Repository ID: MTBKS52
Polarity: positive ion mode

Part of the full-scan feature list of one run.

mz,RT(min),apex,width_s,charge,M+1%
429.327,16.30,3.1e1,4,-,-
638.665,16.30,3.1e1,4,-,-
607.593,16.30,3.0e1,6,-,-
546.510,16.30,2.6e1,4,-,-
498.514,16.30,2.1e1,5,-,-
532.490,16.30,1.8e1,11,-,-
551.551,16.30,1.7e1,5,-,-
336.332,16.31,6.6e1,4,-,-
609.619,16.31,3.0e1,17,-,-
617.589,16.31,2.5e1,5,-,-
506.464,16.31,2.0e1,4,-,-
102.092,16.31,1.9e1,13,-,-
603.578,16.32,2.8e1,4,-,-
186.981,16.32,2.6e1,7,-,-
567.574,16.32,2.5e1,3,-,-
601.556,16.32,2.4e1,3,-,-
217.112,16.32,2.0e1,5,-,-
676.699,16.32,1.9e1,5,-,-
571.483,16.32,1.7e1,9,-,-
570.586,16.32,1.6e1,4,-,-
510.502,16.33,3.7e1,10,-,-
589.547,16.33,2.9e1,9,-,-
674.664,16.33,2.4e1,3,-,-
527.537,16.33,2.0e1,4,-,-
656.596,16.33,1.9e1,5,-,-
590.564,16.34,5.3e1,4,-,-
554.573,16.34,4.5e1,2,-,-
536.523,16.34,4.4e1,11,-,-
660.641,16.34,2.7e1,8,-,-
565.549,16.34,2.6e1,4,-,-
920.694,16.34,2.4e1,3,-,-
371.275,16.34,2.3e1,6,-,-
633.625,16.34,2.2e1,5,-,-
525.527,16.34,2.0e1,10,-,-
547.511,16.34,1.9e1,4,-,-
113.968,16.34,1.8e1,12,-,-
925.653,16.35,5.7e1,3,1,51
139.992,16.35,5.2e1,13,-,-
522.503,16.35,3.0e1,7,-,-
595.604,16.35,3.0e1,7,-,-
487.370,16.35,2.0e1,5,-,-
598.539,16.35,1.7e1,5,-,-
606.602,16.35,6.5e1,41,1,53
574.528,16.35,4.3e1,4,-,-
648.642,16.35,3.9e1,18,-,-
453.795,16.35,3.1e1,14,-,-
651.662,16.35,2.1e1,10,-,-
593.586,16.36,3.4e1,10,-,-
553.547,16.36,2.6e1,4,-,-
550.536,16.37,6.7e1,17,1,44
881.628,16.37,6.2e1,3,1,46
566.567,16.37,5.5e1,15,-,-
876.669,16.37,3.1e1,3,-,-
763.537,16.37,1.7e1,4,-,-
568.576,16.38,5.3e1,5,-,-
556.585,16.38,2.3e1,6,-,-
672.651,16.38,2.1e1,8,-,-
341.272,16.38,1.9e1,4,-,-
526.424,16.38,1.6e1,6,-,-
146.986,16.39,4.6e1,30,-,-
577.549,16.39,2.8e1,3,-,-
443.338,16.39,2.4e1,5,-,-
590.574,16.40,5.5e1,13,-,-
622.632,16.40,4.7e1,31,-,-
664.689,16.40,2.9e1,6,-,-
560.525,16.40,2.7e1,6,-,-
327.254,16.40,2.0e1,7,-,-
927.245,16.40,1.9e1,6,-,-
273.173,16.40,1.6e1,3,-,-
617.595,16.40,1.6e1,5,-,-
540.558,16.41,3.8e1,4,-,-
548.521,16.41,3.6e1,11,1,56
636.644,16.41,3.2e1,7,-,-
591.570,16.41,3.1e1,18,-,-
429.325,16.41,2.7e1,5,-,-
512.524,16.41,2.5e1,4,-,-
170.099,16.41,1.8e1,10,-,-
832.634,16.41,4.1e1,5,1,75
646.623,16.41,3.3e1,8,-,-
182.964,16.41,3.2e1,6,-,-
595.590,16.41,3.0e1,5,-,-
336.328,16.41,2.8e1,5,-,-
676.678,16.41,2.6e1,8,-,-
112.091,16.41,1.8e1,25,-,-
615.565,16.41,1.8e1,4,-,-
170.104,16.41,1.6e1,8,-,-
338.341,16.42,5.3e1,6,-,-
634.626,16.42,4.3e1,4,-,-
401.288,16.42,2.9e1,3,-,-
583.596,16.42,2.5e1,4,-,-
498.505,16.42,2.1e1,5,-,-
788.620,16.43,7.0e1,3,-,-
182.987,16.43,3.7e1,3,-,-
562.541,16.43,3.3e1,7,-,-
223.995,16.43,2.8e1,4,-,-
217.109,16.43,2.3e1,6,-,-
637.648,16.43,2.0e1,6,-,-
658.522,16.43,1.6e1,3,-,-
793.574,16.44,7.2e1,3,1,70
406.331,16.44,3.5e1,7,-,-
644.618,16.44,3.5e1,7,-,-
453.784,16.44,2.4e1,8,-,-
243.888,16.44,2.0e1,5,-,-
715.198,16.44,1.9e1,7,-,-
504.454,16.44,1.8e1,4,-,-
136.027,16.44,1.7e1,3,-,-
620.616,16.45,4.6e1,11,-,-
621.620,16.45,3.4e1,6,-,-
658.641,16.45,2.2e1,5,-,-
647.623,16.45,1.9e1,4,-,-
576.558,16.46,4.8e1,6,-,-
563.536,16.46,3.1e1,8,-,-
686.675,16.46,2.1e1,5,-,-
506.479,16.46,1.8e1,4,-,-
550.536,16.46,4.0e1,12,-,-
565.548,16.46,2.9e1,4,-,-
551.543,16.46,2.9e1,6,-,-
567.578,16.46,2.8e1,9,-,-
542.570,16.46,2.5e1,8,-,-
546.497,16.46,2.1e1,5,-,-
584.618,16.46,1.7e1,4,-,-
536.528,16.47,3.4e1,5,-,-
618.599,16.48,4.7e1,10,-,-
582.592,16.48,4.4e1,7,-,-
552.550,16.48,4.2e1,4,-,-
357.268,16.48,3.6e1,11,-,-
553.552,16.48,2.6e1,8,-,-
603.571,16.48,2.4e1,10,-,-
339.341,16.48,1.9e1,7,-,-
808.568,16.49,3.9e1,3,-,-
674.664,16.49,2.6e1,9,-,-
815.540,16.49,2.4e1,4,-,-
526.432,16.49,2.3e1,7,-,-
539.550,16.49,2.2e1,6,-,-
558.514,16.49,1.9e1,3,-,-
716.209,16.49,1.9e1,7,-,-
223.996,16.49,1.8e1,6,-,-
607.608,16.50,2.6e1,6,-,-
143.962,16.50,2.3e1,4,-,-
528.553,16.50,2.1e1,4,-,-
482.476,16.50,2.0e1,4,-,-
715.210,16.50,1.8e1,9,-,-
534.515,16.51,3.2e1,3,-,-
662.668,16.51,2.7e1,6,-,-
487.377,16.51,2.4e1,4,-,-
642.580,16.51,2.2e1,5,-,-
616.580,16.51,3.8e1,8,-,-
602.575,16.51,3.6e1,10,-,-
663.489,16.51,2.8e1,9,-,-
546.507,16.51,2.7e1,8,1,56
575.533,16.51,2.6e1,6,-,-
484.391,16.51,2.4e1,5,-,-
563.545,16.51,2.3e1,3,-,-
473.365,16.51,2.0e1,5,-,-
519.476,16.51,1.9e1,5,-,-
646.635,16.52,3.9e1,7,-,-
624.204,16.52,3.0e1,4,-,-
619.606,16.52,2.9e1,6,-,-
612.184,16.53,3.5e1,6,1,57
662.493,16.53,3.3e1,4,-,-
399.315,16.53,2.6e1,7,-,-
491.420,16.53,2.4e1,4,-,-
506.480,16.53,1.6e1,4,-,-
611.191,16.54,5.5e1,10,-,-
612.195,16.54,5.0e1,7,1,41
576.545,16.54,4.5e1,2,-,-
536.518,16.54,3.6e1,4,-,-
143.966,16.54,2.6e1,5,-,-
605.588,16.54,2.1e1,5,-,-
596.605,16.55,4.6e1,11,-,-
182.194,16.55,4.5e1,45,-,-
443.339,16.55,2.9e1,4,-,-
341.939,16.55,2.7e1,6,-,-
140.998,16.55,2.2e1,10,-,-
273.174,16.55,2.2e1,8,-,-
690.688,16.55,1.7e1,10,-,-
612.513,16.56,6.5e1,4,-,-
552.552,16.56,5.1e1,14,-,-
406.336,16.56,4.3e1,8,-,-
184.990,16.56,3.7e1,12,-,-
672.627,16.56,3.1e1,4,-,-
385.300,16.56,2.8e1,10,-,-
551.541,16.56,2.2e1,2,-,-
694.480,16.56,1.7e1,4,-,-
604.581,16.57,3.9e1,6,-,-
524.528,16.57,3.2e1,6,-,-
548.515,16.57,3.1e1,4,-,-
628.567,16.57,2.9e1,5,-,-
623.629,16.57,1.9e1,4,-,-
655.604,16.57,1.8e1,3,-,-
617.597,16.57,1.6e1,6,-,-
573.442,16.57,5.3e1,5,-,-
564.553,16.58,5.3e1,13,-,-
568.484,16.58,4.8e1,3,-,-
565.553,16.58,3.3e1,10,-,-
660.648,16.58,3.0e1,7,-,-
429.330,16.58,2.4e1,5,-,-
512.422,16.58,1.8e1,4,-,-
510.500,16.59,3.1e1,6,-,-
581.581,16.59,2.6e1,3,-,-
